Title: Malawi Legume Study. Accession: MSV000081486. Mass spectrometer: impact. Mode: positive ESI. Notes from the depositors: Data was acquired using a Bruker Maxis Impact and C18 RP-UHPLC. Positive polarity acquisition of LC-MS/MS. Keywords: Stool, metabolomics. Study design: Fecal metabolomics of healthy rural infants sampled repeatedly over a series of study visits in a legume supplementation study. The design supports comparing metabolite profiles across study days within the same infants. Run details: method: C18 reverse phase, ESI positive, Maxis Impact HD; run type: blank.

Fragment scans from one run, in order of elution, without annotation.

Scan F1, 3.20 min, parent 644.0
strong (>30%): 641.0 644.0
medium (5-30%): 602.0 641.5 643.9
weak (<5%): 456.0 499.3 567.0 622.0 642.0

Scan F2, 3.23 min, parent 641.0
strong (>30%): 602.0 641.0
medium (5-30%): 129.1 264.5 274.9 336.9 358.9 373.9 501.1 540.0

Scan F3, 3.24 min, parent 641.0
strong (>30%): 582.0 602.0 641.0
medium (5-30%): 106.1 110.7 333.7 346.9 354.0 436.0 518.0

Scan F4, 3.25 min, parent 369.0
strong (>30%): 337.5 338.5 348.5 357.5
medium (5-30%): 245.9 288.5 297.5 335.6 347.5 358.0

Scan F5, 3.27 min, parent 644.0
strong (>30%): 641.0 644.0
medium (5-30%): 363.8 394.0 602.0 603.0 640.9 641.5 643.9
weak (<5%): 642.0

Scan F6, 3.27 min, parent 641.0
strong (>30%): 641.0
medium (5-30%): 277.5 329.5 371.0 394.0 518.0 542.0 562.0 602.0 641.1

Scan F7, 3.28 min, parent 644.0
strong (>30%): 644.0
medium (5-30%): 602.0 641.0
weak (<5%): 315.1 317.0 495.0 603.0 641.5 642.0 643.7

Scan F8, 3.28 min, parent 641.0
strong (>30%): 602.0 641.0
medium (5-30%): 83.0 212.1 247.9 297.5 453.9 582.0 583.0 622.0

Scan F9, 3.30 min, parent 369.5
strong (>30%): 338.5 348.5 357.5
medium (5-30%): 297.5 307.5 317.5 328.5 337.5 347.5 358.0

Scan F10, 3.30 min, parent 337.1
strong (>30%): 337.1
medium (5-30%): 103.0 113.0 131.0 192.0 256.2 265.0 289.9 305.2 335.2

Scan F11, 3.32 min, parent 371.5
strong (>30%): 297.5 338.5 348.5 357.5
medium (5-30%): 245.9 328.5 337.5 347.5 358.0 360.0

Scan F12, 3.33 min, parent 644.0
strong (>30%): 644.0
medium (5-30%): 602.0 603.0 641.0 642.0
weak (<5%): 118.9 337.2 409.8 642.5 643.9

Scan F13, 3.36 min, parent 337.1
strong (>30%): 337.1
medium (5-30%): 147.0 149.1 207.1 242.4 288.1 304.9 311.0 316.8 335.3

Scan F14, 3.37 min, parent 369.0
strong (>30%): 338.5 348.5 357.5
medium (5-30%): 247.9 307.5 328.5 337.5 347.5 348.0 349.0

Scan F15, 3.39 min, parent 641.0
strong (>30%): 602.0 604.0 641.0 641.0 641.0
medium (5-30%): 276.9 564.3 576.9 611.1 641.2

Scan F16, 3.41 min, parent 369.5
strong (>30%): 247.9 338.5 347.5 348.5 357.5
medium (5-30%): 317.5 328.5 337.5 346.5 348.0

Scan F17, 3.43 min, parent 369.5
strong (>30%): 297.5 338.5 347.5 348.5 357.5
medium (5-30%): 247.9 296.7 328.5 337.5 358.0

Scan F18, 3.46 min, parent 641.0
strong (>30%): 602.0 641.0
medium (5-30%): 229.9 287.9 288.9 290.9 306.4 327.5 491.0 605.0

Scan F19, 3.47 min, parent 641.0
strong (>30%): 602.0 641.0
medium (5-30%): 143.1 310.0 372.0 456.0 518.0 562.0 601.9 641.2

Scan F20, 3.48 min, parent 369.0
strong (>30%): 328.5 338.5 347.5 348.5 357.5
medium (5-30%): 276.5 297.5 329.5 356.0 366.5

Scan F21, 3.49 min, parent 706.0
strong (>30%): 644.0 706.0
medium (5-30%): 225.9 334.6 396.5 397.5 486.4 602.0 622.0 645.0

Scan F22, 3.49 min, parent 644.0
strong (>30%): 641.0 644.0
medium (5-30%): 463.2 518.0 602.0 603.0 641.3 641.5 642.0 642.2

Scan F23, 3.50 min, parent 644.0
strong (>30%): 644.0
medium (5-30%): 249.0 602.0 641.0
weak (<5%): 239.2 239.5 401.9 554.9 610.6 641.5

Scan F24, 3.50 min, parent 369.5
strong (>30%): 317.5 327.5 337.5 347.5 348.5 357.5
medium (5-30%): 247.9 297.5 328.5 338.5

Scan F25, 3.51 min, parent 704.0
strong (>30%): 644.0
medium (5-30%): 323.9 335.0 386.4 506.5 573.3 622.0 629.5 643.9 645.0

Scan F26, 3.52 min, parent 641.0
strong (>30%): 641.0
medium (5-30%): 230.7 271.0 330.0 416.0 518.0 582.0 602.0 602.0 638.0

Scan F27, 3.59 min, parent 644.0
strong (>30%): 644.0
medium (5-30%): 602.0 641.0
weak (<5%): 436.0 445.1 579.2 582.0 601.9 603.0 641.5

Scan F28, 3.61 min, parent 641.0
strong (>30%): 602.0 641.0
medium (5-30%): 265.9 309.9 337.1 483.8 520.0 602.0 622.0 640.9

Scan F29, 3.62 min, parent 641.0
strong (>30%): 582.0 641.0
medium (5-30%): 219.1 344.0 416.0 444.0 454.0 592.0 602.0 602.8

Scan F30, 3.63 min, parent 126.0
strong (>30%): 85.0
medium (5-30%): 103.0 111.5 121.0 124.1 126.1
weak (<5%): 84.0 84.7 126.1

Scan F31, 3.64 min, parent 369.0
strong (>30%): 328.5 338.5 348.5 357.5
medium (5-30%): 247.9 297.5 307.5 317.5 347.5 360.0

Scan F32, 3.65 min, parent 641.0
strong (>30%): 641.0
medium (5-30%): 250.0 276.7 289.9 437.3 526.4 536.9 582.0 602.0 636.7

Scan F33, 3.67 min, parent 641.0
strong (>30%): 213.0 347.5 388.5 602.0 641.0
medium (5-30%): 106.0 204.0 291.2 348.5 350.2

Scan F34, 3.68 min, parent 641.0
strong (>30%): 602.0 641.0
medium (5-30%): 289.9 299.5 374.0 493.7 588.9 598.0 603.0 618.0

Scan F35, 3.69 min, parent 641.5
strong (>30%): 189.4 192.0 317.5 456.0 518.0 599.0 602.0 603.0 619.1 641.5

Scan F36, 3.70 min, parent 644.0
strong (>30%): 644.0
medium (5-30%): 602.0 641.0 641.5
weak (<5%): 372.8 563.0 603.0 631.0 640.9 643.9

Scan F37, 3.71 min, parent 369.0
strong (>30%): 297.5 348.5 357.5
medium (5-30%): 243.9 288.5 307.5 318.5 338.5 348.5 369.4

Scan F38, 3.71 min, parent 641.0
strong (>30%): 287.9 602.0 640.9 641.0
medium (5-30%): 246.9 326.5 331.3 473.5 518.0 620.0

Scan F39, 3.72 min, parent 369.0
strong (>30%): 328.5 338.5 348.5 357.5
medium (5-30%): 247.9 297.5 337.5 347.5 358.0 360.0

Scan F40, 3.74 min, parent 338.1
strong (>30%): 238.4 247.1 324.1 331.2 338.1 338.2
medium (5-30%): 181.5 196.5 243.1 312.9

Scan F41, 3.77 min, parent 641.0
strong (>30%): 327.5 602.0 603.0 640.9 641.0
medium (5-30%): 244.9 283.1 543.0 598.1 602.0

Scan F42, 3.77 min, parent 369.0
strong (>30%): 229.9 297.5 306.5 328.5 348.5 349.0 357.5
medium (5-30%): 254.9 307.5 338.5

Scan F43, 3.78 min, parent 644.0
strong (>30%): 644.0
medium (5-30%): 641.0 641.5
weak (<5%): 286.5 324.4 469.9 582.0 584.4 602.0 631.0

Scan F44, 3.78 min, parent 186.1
strong (>30%): 163.1 181.1
medium (5-30%): 75.0 77.0 100.0 127.1 145.1 164.9 181.0 186.1

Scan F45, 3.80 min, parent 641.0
strong (>30%): 602.0 641.0
medium (5-30%): 298.5 299.7 352.0 372.4 430.8 622.0 640.9 641.4

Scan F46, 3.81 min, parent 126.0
strong (>30%): 85.0
medium (5-30%): 103.0 109.0 121.0 126.0 126.1

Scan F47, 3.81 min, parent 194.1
strong (>30%): 194.1
medium (5-30%): 100.0 135.0 149.0 151.0 153.0 159.5 180.1 183.0 190.1

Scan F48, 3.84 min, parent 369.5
strong (>30%): 348.5 357.5
medium (5-30%): 247.9 297.5 328.5 337.5 338.5 347.5 358.0 369.5

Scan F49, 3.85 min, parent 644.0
strong (>30%): 641.0 644.0
medium (5-30%): 582.0 602.0 640.9 641.5 642.0 643.9
weak (<5%): 229.9 339.2

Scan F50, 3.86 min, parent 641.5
strong (>30%): 247.0 249.0 335.0 372.0 427.4 515.0 582.0 602.0 622.0 641.5

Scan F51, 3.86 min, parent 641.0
strong (>30%): 622.0 641.0
medium (5-30%): 312.0 584.0 598.0 600.3 602.0 619.4 640.7 640.8

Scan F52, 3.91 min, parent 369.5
strong (>30%): 338.5 347.5 348.5 357.5
medium (5-30%): 279.5 288.5 298.0 308.5 328.5 337.5

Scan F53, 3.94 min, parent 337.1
strong (>30%): 337.1
medium (5-30%): 129.1 145.0 165.0 208.9 274.0 294.0 322.1 331.1 331.2

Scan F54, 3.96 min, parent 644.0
strong (>30%): 644.0
medium (5-30%): 289.2 296.5 501.9 602.0 641.0 643.9
weak (<5%): 299.5 349.0 410.7

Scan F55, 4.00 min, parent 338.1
strong (>30%): 136.0 151.1 176.9 265.9 267.9 310.9 313.1 319.2 324.5 338.1

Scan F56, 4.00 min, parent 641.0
strong (>30%): 602.0 641.0
medium (5-30%): 333.1 353.8 471.0 510.4 519.0 540.0 566.3 639.0

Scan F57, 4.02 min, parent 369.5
strong (>30%): 297.5 307.5 338.5 347.5 348.5 358.0
medium (5-30%): 337.5 339.5 357.5 357.5

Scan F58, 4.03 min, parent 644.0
strong (>30%): 644.0
medium (5-30%): 641.0
weak (<5%): 245.9 401.5 405.0 525.5 560.4 602.0 641.5 643.9

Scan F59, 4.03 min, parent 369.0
strong (>30%): 297.5 348.5 357.5
medium (5-30%): 300.5 313.9 317.5 327.5 338.5 347.5 358.0

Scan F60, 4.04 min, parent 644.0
strong (>30%): 644.0
medium (5-30%): 602.0 641.0 641.5
weak (<5%): 248.0 409.5 456.0 604.0 605.4 642.0

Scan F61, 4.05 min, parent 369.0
strong (>30%): 297.5 317.5 338.5 347.5 348.5 357.5
medium (5-30%): 261.9 288.5 328.5 337.5

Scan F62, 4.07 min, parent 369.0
strong (>30%): 338.5 348.5 357.5
medium (5-30%): 297.5 327.5 328.5 329.5 337.5 347.5 360.0

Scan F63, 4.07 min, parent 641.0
strong (>30%): 641.0
medium (5-30%): 307.5 410.1 445.0 513.0 540.0 563.0 582.0 602.0 617.0

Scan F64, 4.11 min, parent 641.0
strong (>30%): 562.0 602.0 641.0
medium (5-30%): 116.9 163.0 267.9 288.5 474.5 542.5 575.4

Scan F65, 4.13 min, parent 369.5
strong (>30%): 347.5 348.5 357.5
medium (5-30%): 247.9 276.5 297.5 298.5 328.5 338.5 349.0

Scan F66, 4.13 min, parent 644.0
strong (>30%): 641.0 644.0
medium (5-30%): 327.5 602.0 603.0
weak (<5%): 348.5 381.0 436.0 641.5 641.6

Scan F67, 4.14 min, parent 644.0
strong (>30%): 644.0
medium (5-30%): 602.0 622.0 641.0
weak (<5%): 355.8 417.3 602.2 603.0 606.9 642.2

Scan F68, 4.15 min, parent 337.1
strong (>30%): 337.1
medium (5-30%): 99.0 245.9 247.1 262.0 292.2 293.2 315.0 316.4 337.1

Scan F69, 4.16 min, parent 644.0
strong (>30%): 644.0
medium (5-30%): 602.0 641.0 641.5
weak (<5%): 153.0 185.0 188.9 352.0 622.0 642.0

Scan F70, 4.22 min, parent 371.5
strong (>30%): 328.5 338.5 347.5 348.5 349.0 357.5
medium (5-30%): 297.5 307.5 337.5 358.0

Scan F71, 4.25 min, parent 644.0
strong (>30%): 644.0
medium (5-30%): 121.6 306.5 393.8 457.7 547.7 567.0 602.0 641.0 641.5

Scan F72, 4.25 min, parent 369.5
strong (>30%): 297.5 337.5 338.5 348.5 357.5
medium (5-30%): 247.9 254.9 307.5 317.5 347.5

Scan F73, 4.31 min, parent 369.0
strong (>30%): 337.5 338.5 347.5 348.5 357.5
medium (5-30%): 243.9 297.5 307.5 358.0 360.0

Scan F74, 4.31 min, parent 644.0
strong (>30%): 644.0
medium (5-30%): 295.1 602.0 641.0 641.5 643.9
weak (<5%): 186.1 246.9 265.9 366.9

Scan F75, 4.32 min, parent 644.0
strong (>30%): 644.0
medium (5-30%): 212.9 308.5 319.5 372.5 494.8 552.2 602.0 643.9 644.2

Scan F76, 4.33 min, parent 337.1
strong (>30%): 337.1
medium (5-30%): 110.0 216.1 250.9 300.1 313.2 325.7 331.2 335.2 337.2

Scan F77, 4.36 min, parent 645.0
strong (>30%): 645.0
medium (5-30%): 80.1 156.0 244.9 324.2 370.4 520.7 555.1 622.0 642.9

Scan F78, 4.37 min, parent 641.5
strong (>30%): 119.0 288.0 338.9 360.9 513.9 547.8 562.0 582.0 602.0 641.5

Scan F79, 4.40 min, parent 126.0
strong (>30%): 85.0
medium (5-30%): 98.1 103.0 110.0

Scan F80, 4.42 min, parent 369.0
strong (>30%): 338.5 348.5 357.5
medium (5-30%): 196.9 241.6 288.5 297.5 307.5 317.5 347.5

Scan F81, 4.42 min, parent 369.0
strong (>30%): 297.5 338.5 348.5 357.5
medium (5-30%): 247.9 328.5 337.5 347.5 358.0 360.0

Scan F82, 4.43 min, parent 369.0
strong (>30%): 348.5 357.5
medium (5-30%): 288.5 297.5 337.5 338.5 339.5 347.5 349.0 369.4

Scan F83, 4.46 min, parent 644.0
strong (>30%): 644.0
medium (5-30%): 641.0 641.5
weak (<5%): 285.1 286.7 318.5 541.0 569.9 602.0 632.2

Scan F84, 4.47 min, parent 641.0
strong (>30%): 288.5 318.5 322.9 326.0 456.0 559.0 602.0 611.1 622.0 641.0

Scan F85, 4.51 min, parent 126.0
strong (>30%): 85.0
medium (5-30%): 103.0 103.5 126.1
weak (<5%): 103.6

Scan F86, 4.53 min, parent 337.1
strong (>30%): 337.1
medium (5-30%): 181.0 197.0 224.1 277.0 279.1 284.0 333.6 336.9 337.1

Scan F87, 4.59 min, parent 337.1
strong (>30%): 337.1
medium (5-30%): 199.1 285.5 285.9 293.6 295.2 315.0 331.2 337.1 337.2

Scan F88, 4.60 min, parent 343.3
strong (>30%): 240.2
medium (5-30%): 99.0 205.9 227.1 241.2 269.9 290.8 317.4 322.9 341.0

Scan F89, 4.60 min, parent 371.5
strong (>30%): 338.5 348.5 357.5
medium (5-30%): 247.9 271.9 297.5 307.5 319.5 339.5 347.5

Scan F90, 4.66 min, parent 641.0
strong (>30%): 602.0 641.0
medium (5-30%): 95.0 149.0 162.9 231.1 337.2 561.1 582.0 622.0

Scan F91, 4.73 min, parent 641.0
strong (>30%): 97.1 319.0 348.5 382.0 471.6 562.0 602.0 622.0 638.0 641.0

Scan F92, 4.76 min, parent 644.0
strong (>30%): 644.0
medium (5-30%): 602.0 641.0 643.9 644.1
weak (<5%): 246.9 540.0 545.4 605.5 643.9

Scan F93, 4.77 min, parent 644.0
strong (>30%): 644.0
medium (5-30%): 582.0 609.2 637.0 641.0
weak (<5%): 316.5 394.9 431.2 521.9 614.5

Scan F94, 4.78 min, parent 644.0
strong (>30%): 644.0
medium (5-30%): 602.0 641.0 641.0 643.9
weak (<5%): 281.7 304.2 333.1 584.0 602.0

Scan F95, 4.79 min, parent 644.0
strong (>30%): 644.0
medium (5-30%): 133.0 468.9 485.0 582.0 602.0 622.0 641.0
weak (<5%): 126.0 139.1

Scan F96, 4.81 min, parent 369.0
strong (>30%): 338.5 347.5 348.5 357.5
medium (5-30%): 297.5 307.5 308.5 327.5 337.5 349.0

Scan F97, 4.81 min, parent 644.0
strong (>30%): 644.0
medium (5-30%): 244.1 249.1 462.4 540.0 545.6 602.0 626.0 641.0 641.3

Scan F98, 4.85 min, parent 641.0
strong (>30%): 602.0 641.0
medium (5-30%): 186.0 194.1 214.0 226.9 293.4 397.0 452.1 612.2

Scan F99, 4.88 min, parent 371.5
strong (>30%): 337.5 338.5 348.5 357.5
medium (5-30%): 297.5 306.5 307.5 327.5 339.0 347.5

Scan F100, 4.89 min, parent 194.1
strong (>30%): 135.0 194.1
medium (5-30%): 123.1 124.1 144.4 160.0 163.1 167.0 177.0 177.1

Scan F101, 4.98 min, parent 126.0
strong (>30%): 85.0
medium (5-30%): 103.0 126.1
weak (<5%): 86.1 88.9 103.0 118.0 126.0

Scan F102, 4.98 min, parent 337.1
strong (>30%): 337.1
medium (5-30%): 111.1 242.1 247.9 262.5 265.1 294.9 313.2 317.0 336.9

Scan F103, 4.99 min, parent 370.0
strong (>30%): 347.5 348.5 357.5
medium (5-30%): 247.9 288.5 297.5 307.5 318.5 328.5 338.5

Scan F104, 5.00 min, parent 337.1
strong (>30%): 337.1
medium (5-30%): 219.2 229.0 284.9 293.2 304.9 313.2 319.1 335.2 337.2

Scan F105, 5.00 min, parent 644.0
strong (>30%): 644.0
medium (5-30%): 113.2 346.0 477.0 602.0 617.3 622.0 641.0 641.5 642.0

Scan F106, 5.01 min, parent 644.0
strong (>30%): 644.0
medium (5-30%): 178.9 217.0 233.1 459.5 512.5 533.0 602.0 634.0 641.0

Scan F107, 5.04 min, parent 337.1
strong (>30%): 337.1
medium (5-30%): 85.0 99.0 100.0 196.9 201.7 245.9 287.5 318.0 337.2

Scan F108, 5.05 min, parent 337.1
strong (>30%): 337.1
medium (5-30%): 140.1 152.1 224.1 235.9 284.1 297.1 331.2 337.1 337.2

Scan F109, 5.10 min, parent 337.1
strong (>30%): 337.1
medium (5-30%): 91.0 97.0 130.1 177.0 231.5 283.5 299.6 337.2 337.2

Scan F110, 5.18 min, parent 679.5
strong (>30%): 679.5
medium (5-30%): 137.0 237.1 309.6 368.3 461.0 536.6 538.5 623.3 679.5

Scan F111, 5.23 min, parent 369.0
strong (>30%): 348.5 357.5
medium (5-30%): 247.9 268.3 276.5 279.5 297.5 317.5 327.5 347.5

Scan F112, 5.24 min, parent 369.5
strong (>30%): 338.5 348.5 357.5
medium (5-30%): 247.9 276.5 317.5 327.5 341.0 347.5 349.0

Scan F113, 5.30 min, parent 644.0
strong (>30%): 644.0
medium (5-30%): 305.2 317.1 331.0 332.1 439.1 548.3 562.0 641.0 641.5

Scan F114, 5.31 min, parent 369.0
strong (>30%): 347.5 348.5 357.5
medium (5-30%): 297.5 307.5 327.5 328.5 337.5 338.5 349.0

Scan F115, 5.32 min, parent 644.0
strong (>30%): 644.0
medium (5-30%): 106.8 187.0 207.0 299.0 307.1 602.0 628.2 641.0 643.9

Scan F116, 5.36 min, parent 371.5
strong (>30%): 247.9 276.5 297.5 328.5 337.5 338.5 347.5 348.5 357.5 360.0

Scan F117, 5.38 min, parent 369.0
strong (>30%): 337.5 338.5 347.5 348.5 357.5
medium (5-30%): 247.9 276.5 297.5 328.5 349.0

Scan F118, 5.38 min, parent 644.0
strong (>30%): 644.0
medium (5-30%): 125.0 175.9 290.9 366.1 514.1 539.1 582.0 625.6 641.0
